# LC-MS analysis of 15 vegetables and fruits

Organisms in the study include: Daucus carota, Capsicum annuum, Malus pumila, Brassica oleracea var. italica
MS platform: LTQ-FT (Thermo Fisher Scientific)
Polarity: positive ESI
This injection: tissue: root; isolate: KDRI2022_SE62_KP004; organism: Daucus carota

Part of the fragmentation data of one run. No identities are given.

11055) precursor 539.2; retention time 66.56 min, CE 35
medium (5–20 %): m/z 213.0	307.2	317.1	323.1	396.5	467.3	476.2	477.4	491.4	498.2	517.1	523.3
tall (> 20 %): m/z 522.3	531.7

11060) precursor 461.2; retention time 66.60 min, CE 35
medium (5–20 %): m/z 291.2
tall (> 20 %): m/z 323.2

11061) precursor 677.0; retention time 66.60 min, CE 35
tall (> 20 %): m/z 333.5	352.3	357.1	408.8	499.3	542.4	602.9	615.6	616.2	639.2	658.3	659.0	659.8	661.2

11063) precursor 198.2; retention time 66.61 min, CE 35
tall (> 20 %): m/z 68.8	78.9	81.0	82.8	93.0	95.0	96.9	100.0	107.0	111.0	121.0	152.0	156.0	180.1

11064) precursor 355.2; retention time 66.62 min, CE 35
short (≤ 5 %): m/z 267.1	331.5
medium (5–20 %): m/z 177.0
tall (> 20 %): m/z 163.0	313.9	337.3

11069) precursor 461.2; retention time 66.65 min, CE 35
medium (5–20 %): m/z 291.1
tall (> 20 %): m/z 323.2

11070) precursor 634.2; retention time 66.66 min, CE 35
short (≤ 5 %): m/z 497.2	537.9	544.2	626.8
medium (5–20 %): m/z 388.3	426.3	446.4	495.0	599.5	615.8	616.8
tall (> 20 %): m/z 323.3	461.0

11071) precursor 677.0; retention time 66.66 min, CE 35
tall (> 20 %): m/z 199.2	323.1	383.3	498.6	567.9	581.4	586.5	592.0	597.6	613.2	640.3	654.1	658.0	659.3

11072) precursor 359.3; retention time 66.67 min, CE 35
short (≤ 5 %): m/z 251.2	271.0
medium (5–20 %): m/z 131.0	163.1	323.3
tall (> 20 %): m/z 341.3

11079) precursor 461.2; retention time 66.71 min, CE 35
medium (5–20 %): m/z 291.2
tall (> 20 %): m/z 323.1

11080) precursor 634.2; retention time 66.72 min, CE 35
short (≤ 5 %): m/z 634.4
medium (5–20 %): m/z 616.3
tall (> 20 %): m/z 323.1	461.0

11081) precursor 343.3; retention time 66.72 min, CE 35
medium (5–20 %): m/z 240.2
tall (> 20 %): m/z 325.3

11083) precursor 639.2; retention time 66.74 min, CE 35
tall (> 20 %): m/z 311.2	325.3	389.3	459.5	471.3	483.3	491.2	501.3	507.3	515.1	586.0	609.4	620.7	621.5

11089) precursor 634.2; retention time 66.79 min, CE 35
short (≤ 5 %): m/z 615.5
medium (5–20 %): m/z 290.7
tall (> 20 %): m/z 323.1	461.1

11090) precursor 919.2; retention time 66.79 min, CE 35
tall (> 20 %): m/z 287.1

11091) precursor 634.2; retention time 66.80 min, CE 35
short (≤ 5 %): m/z 599.1
medium (5–20 %): m/z 324.3	333.3	413.1	428.8	499.2	554.8	572.6	589.6	617.3
tall (> 20 %): m/z 323.2	461.1	462.0	616.7

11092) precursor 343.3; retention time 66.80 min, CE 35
short (≤ 5 %): m/z 240.3
tall (> 20 %): m/z 325.2

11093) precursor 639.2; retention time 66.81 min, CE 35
medium (5–20 %): m/z 327.2	371.5	423.3	452.8	455.1	468.4
tall (> 20 %): m/z 445.3	470.8	479.5	482.1	483.3	501.3	611.0	621.2

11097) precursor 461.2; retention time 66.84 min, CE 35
medium (5–20 %): m/z 291.1	292.1
tall (> 20 %): m/z 323.2	324.1

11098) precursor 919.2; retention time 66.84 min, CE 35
tall (> 20 %): m/z 287.1

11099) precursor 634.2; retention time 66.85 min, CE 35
short (≤ 5 %): m/z 353.0	573.5	591.2	617.3	634.3
medium (5–20 %): m/z 309.7	328.5	479.4	565.9	616.6
tall (> 20 %): m/z 323.2	324.2	461.0	462.1

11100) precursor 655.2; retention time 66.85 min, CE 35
medium (5–20 %): m/z 421.2	467.0	523.2	579.0	581.7	592.7	655.0
tall (> 20 %): m/z 377.3	470.1	517.2	623.2	636.0	636.9	637.6

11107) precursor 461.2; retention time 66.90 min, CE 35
medium (5–20 %): m/z 291.0	292.2
tall (> 20 %): m/z 323.2	324.1

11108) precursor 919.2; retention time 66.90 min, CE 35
tall (> 20 %): m/z 287.1

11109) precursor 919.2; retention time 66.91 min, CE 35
tall (> 20 %): m/z 287.0	288.1

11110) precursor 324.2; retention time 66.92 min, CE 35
tall (> 20 %): m/z 268.1

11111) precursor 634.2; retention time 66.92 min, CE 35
medium (5–20 %): m/z 307.2	328.4	521.3	529.3	547.4	560.4	575.3	599.4
tall (> 20 %): m/z 323.2	324.2	460.5	461.3	462.0	617.0

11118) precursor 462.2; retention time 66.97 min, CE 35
medium (5–20 %): m/z 291.1	292.2
tall (> 20 %): m/z 323.1	324.2

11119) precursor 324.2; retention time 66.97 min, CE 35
tall (> 20 %): m/z 268.1

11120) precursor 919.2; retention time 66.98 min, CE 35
tall (> 20 %): m/z 287.0	288.1

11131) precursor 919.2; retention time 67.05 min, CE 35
medium (5–20 %): m/z 288.0
tall (> 20 %): m/z 287.1

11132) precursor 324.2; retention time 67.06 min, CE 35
tall (> 20 %): m/z 268.1

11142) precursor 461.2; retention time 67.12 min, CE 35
medium (5–20 %): m/z 291.0
tall (> 20 %): m/z 323.1

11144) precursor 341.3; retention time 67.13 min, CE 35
short (≤ 5 %): m/z 135.0	247.3
tall (> 20 %): m/z 323.3

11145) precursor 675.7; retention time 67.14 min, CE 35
tall (> 20 %): m/z 297.3	339.1	381.2	386.1	482.3	483.9	528.6	564.3	578.6	585.3	595.9	620.7	656.7	666.6

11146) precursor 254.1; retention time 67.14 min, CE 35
short (≤ 5 %): m/z 188.0
medium (5–20 %): m/z 176.0
tall (> 20 %): m/z 206.0	218.0	236.0

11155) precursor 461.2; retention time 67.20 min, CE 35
tall (> 20 %): m/z 291.1	323.1

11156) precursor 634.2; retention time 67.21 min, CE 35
short (≤ 5 %): m/z 617.3
medium (5–20 %): m/z 291.1	615.6
tall (> 20 %): m/z 323.1	461.1

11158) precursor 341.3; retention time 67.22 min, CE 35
short (≤ 5 %): m/z 307.2
tall (> 20 %): m/z 325.2

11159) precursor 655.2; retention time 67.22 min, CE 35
tall (> 20 %): m/z 253.2	324.1	378.2	439.5	499.4	517.0	524.6	555.8	572.1	594.4	599.2	618.8	636.2	637.1

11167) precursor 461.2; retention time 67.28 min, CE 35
medium (5–20 %): m/z 291.1
tall (> 20 %): m/z 323.1

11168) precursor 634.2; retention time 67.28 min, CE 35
short (≤ 5 %): m/z 291.2
tall (> 20 %): m/z 323.1	461.0

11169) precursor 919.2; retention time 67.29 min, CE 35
tall (> 20 %): m/z 287.0

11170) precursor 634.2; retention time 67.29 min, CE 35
short (≤ 5 %): m/z 403.1	563.9	565.9
medium (5–20 %): m/z 323.2	559.7	589.9	592.0	613.6	617.5
tall (> 20 %): m/z 324.2	461.1	462.1

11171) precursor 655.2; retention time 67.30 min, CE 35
medium (5–20 %): m/z 406.4	491.0	530.6	593.4	594.3	626.5
tall (> 20 %): m/z 309.2	353.2	441.6	466.3	499.2	537.5	608.7	637.1

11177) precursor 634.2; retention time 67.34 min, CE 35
short (≤ 5 %): m/z 291.1
tall (> 20 %): m/z 323.1	461.0

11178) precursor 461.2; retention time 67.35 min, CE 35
medium (5–20 %): m/z 291.1	292.2
tall (> 20 %): m/z 323.1	324.1

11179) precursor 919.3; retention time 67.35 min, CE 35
tall (> 20 %): m/z 287.0

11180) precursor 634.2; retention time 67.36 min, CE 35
short (≤ 5 %): m/z 339.4
medium (5–20 %): m/z 324.1	461.1	542.8	606.7	616.8	617.6
tall (> 20 %): m/z 323.1	462.1

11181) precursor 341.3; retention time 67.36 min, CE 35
tall (> 20 %): m/z 325.2

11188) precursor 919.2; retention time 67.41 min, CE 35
tall (> 20 %): m/z 287.0

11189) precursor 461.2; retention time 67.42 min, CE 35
medium (5–20 %): m/z 291.1	292.1
tall (> 20 %): m/z 323.2	324.2

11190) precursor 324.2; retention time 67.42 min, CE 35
tall (> 20 %): m/z 268.1

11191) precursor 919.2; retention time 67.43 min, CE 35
tall (> 20 %): m/z 287.0	288.1

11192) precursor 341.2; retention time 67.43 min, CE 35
short (≤ 5 %): m/z 307.2
tall (> 20 %): m/z 325.2

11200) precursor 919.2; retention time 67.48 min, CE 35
tall (> 20 %): m/z 287.0	288.2

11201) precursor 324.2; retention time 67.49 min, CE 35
tall (> 20 %): m/z 268.1

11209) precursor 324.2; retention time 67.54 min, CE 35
tall (> 20 %): m/z 268.1

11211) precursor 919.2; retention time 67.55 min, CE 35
tall (> 20 %): m/z 287.0	288.1

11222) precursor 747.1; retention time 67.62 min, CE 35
medium (5–20 %): m/z 607.1
tall (> 20 %): m/z 319.2	397.1	505.2	558.2	567.1	581.3	599.4	608.0	637.1	674.8	684.6	714.5	729.1

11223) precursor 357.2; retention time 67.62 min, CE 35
medium (5–20 %): m/z 321.2
tall (> 20 %): m/z 339.3

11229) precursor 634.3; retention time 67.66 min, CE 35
short (≤ 5 %): m/z 274.1	325.9	559.3
medium (5–20 %): m/z 209.0	234.9	251.0	385.0	402.1	461.0	488.2	616.3
tall (> 20 %): m/z 359.3	505.2

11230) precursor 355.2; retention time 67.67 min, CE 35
short (≤ 5 %): m/z 319.3
tall (> 20 %): m/z 162.9	313.8	337.3

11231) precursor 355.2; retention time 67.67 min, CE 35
medium (5–20 %): m/z 321.2
tall (> 20 %): m/z 339.2

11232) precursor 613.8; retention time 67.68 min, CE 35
medium (5–20 %): m/z 299.3	319.1	435.0	528.4	555.4	581.5
tall (> 20 %): m/z 382.4	452.3	525.3	532.6	577.1	583.4	595.2	596.1

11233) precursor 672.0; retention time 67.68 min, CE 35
medium (5–20 %): m/z 352.3	368.5	405.0	587.3	591.9
tall (> 20 %): m/z 253.2	263.9	295.8	392.4	551.2	635.3	644.1	653.5	654.4

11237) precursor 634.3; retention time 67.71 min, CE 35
short (≤ 5 %): m/z 263.2
medium (5–20 %): m/z 209.1	313.0	385.1	488.2	559.3
tall (> 20 %): m/z 359.3	402.3	505.3

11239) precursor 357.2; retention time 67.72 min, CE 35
medium (5–20 %): m/z 321.2
tall (> 20 %): m/z 339.2

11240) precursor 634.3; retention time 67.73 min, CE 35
medium (5–20 %): m/z 210.1	385.3	386.5	402.2	403.4	489.4	545.0	560.3	617.3	618.5
tall (> 20 %): m/z 359.2	360.3	505.6	506.3

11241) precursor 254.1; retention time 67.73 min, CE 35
short (≤ 5 %): m/z 188.1
medium (5–20 %): m/z 145.9	176.1	208.1
tall (> 20 %): m/z 206.0	218.0	236.0

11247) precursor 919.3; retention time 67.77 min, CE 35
tall (> 20 %): m/z 287.1

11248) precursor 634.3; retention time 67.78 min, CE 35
medium (5–20 %): m/z 209.1	385.3	402.1	488.3	559.3
tall (> 20 %): m/z 359.3	505.3

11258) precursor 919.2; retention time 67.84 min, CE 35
tall (> 20 %): m/z 287.1

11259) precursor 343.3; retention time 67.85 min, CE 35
short (≤ 5 %): m/z 307.3
tall (> 20 %): m/z 325.2

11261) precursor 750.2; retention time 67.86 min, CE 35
tall (> 20 %): m/z 372.8	413.3	497.4	531.3	532.5	570.2	578.5	579.3	618.4	692.4	704.4	706.5	714.4	731.3

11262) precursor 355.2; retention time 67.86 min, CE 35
short (≤ 5 %): m/z 327.1	331.7
tall (> 20 %): m/z 162.9	313.8	337.2

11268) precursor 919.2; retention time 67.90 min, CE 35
tall (> 20 %): m/z 287.0

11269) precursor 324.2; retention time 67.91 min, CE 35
tall (> 20 %): m/z 268.1

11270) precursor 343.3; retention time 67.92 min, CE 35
tall (> 20 %): m/z 325.2

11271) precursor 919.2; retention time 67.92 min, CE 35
medium (5–20 %): m/z 288.1
tall (> 20 %): m/z 287.1

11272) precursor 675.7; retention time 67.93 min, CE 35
medium (5–20 %): m/z 314.3	331.3	367.3	429.5	460.5	501.0	524.2	543.6	563.4	630.8
tall (> 20 %): m/z 615.2	639.3	657.1	657.8

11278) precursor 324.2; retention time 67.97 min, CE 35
tall (> 20 %): m/z 268.1

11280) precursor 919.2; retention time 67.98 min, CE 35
tall (> 20 %): m/z 287.0	288.1

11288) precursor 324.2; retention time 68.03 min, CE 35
tall (> 20 %): m/z 268.1

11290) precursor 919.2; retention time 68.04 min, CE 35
tall (> 20 %): m/z 287.0	288.1

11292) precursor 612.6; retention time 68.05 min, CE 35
tall (> 20 %): m/z 253.2	336.2	433.7	434.3	449.5	474.3	494.0	499.5	551.0	552.6	573.8	594.1	594.9	605.3

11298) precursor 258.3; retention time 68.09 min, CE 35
tall (> 20 %): m/z 240.2

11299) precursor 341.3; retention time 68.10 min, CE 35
short (≤ 5 %): m/z 120.9	247.3
tall (> 20 %): m/z 323.2

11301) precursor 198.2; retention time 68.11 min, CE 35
tall (> 20 %): m/z 68.9	81.0	82.9	92.9	94.9	96.9	99.9	107.0	111.0	114.0	120.9	128.0	152.0	180.0

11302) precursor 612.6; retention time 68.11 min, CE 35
medium (5–20 %): m/z 456.0	580.5
tall (> 20 %): m/z 270.0	350.2	359.3	439.3	444.2	473.4	474.2	477.4	509.2	577.2	594.4	595.5

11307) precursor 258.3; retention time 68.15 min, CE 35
tall (> 20 %): m/z 240.2
